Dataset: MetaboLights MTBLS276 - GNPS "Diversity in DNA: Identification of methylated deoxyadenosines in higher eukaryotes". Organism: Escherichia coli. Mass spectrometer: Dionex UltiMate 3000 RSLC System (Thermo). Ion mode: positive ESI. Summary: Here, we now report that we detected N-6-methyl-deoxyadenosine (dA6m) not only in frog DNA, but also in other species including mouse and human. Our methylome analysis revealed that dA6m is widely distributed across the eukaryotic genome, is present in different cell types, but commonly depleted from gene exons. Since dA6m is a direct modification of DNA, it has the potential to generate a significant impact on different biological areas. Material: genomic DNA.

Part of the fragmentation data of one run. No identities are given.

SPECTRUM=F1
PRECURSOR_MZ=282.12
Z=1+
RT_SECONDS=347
(84.960, 241)
(89.060, 251)
(114.961, 161)
(133.086, 126)
(150.077, 64)
(160.028, 161)
(178.038, 300)
(198.940, 66)
(212.017, 283)
(216.951, 502)
(217.952, 567)
(218.948, 543)
(232.928, 142)
(234.951, 751)
(235.952, 412)
(236.953, 331)
(240.926, 167)
(242.024, 63)
(257.967, 760)
(258.937, 418)
(258.968, 999)
(259.965, 662)

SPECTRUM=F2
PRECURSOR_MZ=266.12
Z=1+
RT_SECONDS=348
(58.065, 158)
(91.054, 924)
(92.058, 720)
(144.063, 378)
(162.061, 157)
(164.050, 999)
(172.133, 546)
(173.137, 729)
(178.039, 171)
(181.076, 199)
(182.060, 136)
(200.077, 580)
(201.079, 351)
(202.895, 174)
(206.034, 684)
(218.983, 286)
(219.091, 549)
(219.984, 837)
(220.077, 174)
(220.906, 166)
(220.981, 253)
(249.104, 160)

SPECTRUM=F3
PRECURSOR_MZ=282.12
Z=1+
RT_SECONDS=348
(84.960, 246)
(89.060, 214)
(114.961, 102)
(133.086, 51)
(144.063, 99)
(160.028, 113)
(178.039, 268)
(212.016, 205)
(214.918, 52)
(216.951, 419)
(217.952, 501)
(218.948, 421)
(232.928, 108)
(234.951, 569)
(235.949, 381)
(236.953, 303)
(240.926, 120)
(242.024, 62)
(257.968, 678)
(258.937, 319)
(258.968, 999)
(259.965, 415)

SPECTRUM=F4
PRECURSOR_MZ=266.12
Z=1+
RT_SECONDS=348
(58.065, 145)
(91.054, 990)
(92.057, 626)
(104.070, 159)
(144.063, 440)
(164.050, 999)
(172.133, 496)
(173.137, 683)
(178.038, 151)
(181.076, 164)
(182.060, 179)
(200.077, 584)
(201.079, 398)
(206.034, 510)
(218.984, 260)
(219.092, 591)
(219.984, 862)
(220.075, 225)
(220.906, 232)
(220.981, 320)
(228.015, 159)
(242.960, 139)

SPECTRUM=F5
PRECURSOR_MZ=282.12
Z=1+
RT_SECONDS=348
(84.960, 178)
(89.060, 304)
(114.962, 168)
(133.086, 118)
(144.063, 109)
(160.028, 147)
(178.039, 257)
(195.099, 112)
(212.017, 207)
(216.950, 496)
(217.952, 566)
(218.948, 557)
(232.927, 136)
(234.950, 682)
(235.952, 368)
(236.954, 223)
(240.926, 119)
(242.025, 59)
(257.968, 739)
(258.937, 306)
(258.968, 999)
(259.965, 470)

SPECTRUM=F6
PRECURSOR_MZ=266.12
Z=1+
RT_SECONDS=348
(58.065, 145)
(91.054, 999)
(92.058, 728)
(104.070, 145)
(144.063, 356)
(164.050, 983)
(172.133, 565)
(173.137, 754)
(178.038, 164)
(182.060, 171)
(200.077, 599)
(201.080, 263)
(202.896, 178)
(206.034, 601)
(218.984, 315)
(219.092, 484)
(219.984, 750)
(220.077, 198)
(220.907, 231)
(220.981, 352)
(228.016, 145)
(249.103, 138)

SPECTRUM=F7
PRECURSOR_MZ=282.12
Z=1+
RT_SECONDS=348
(84.960, 195)
(89.060, 437)
(114.961, 127)
(133.086, 225)
(144.063, 79)
(160.028, 132)
(177.112, 193)
(178.039, 384)
(212.017, 163)
(216.951, 476)
(217.952, 579)
(218.948, 441)
(232.929, 139)
(234.950, 633)
(235.948, 483)
(236.953, 288)
(240.926, 155)
(242.020, 74)
(257.968, 759)
(258.937, 362)
(258.967, 999)
(259.966, 579)
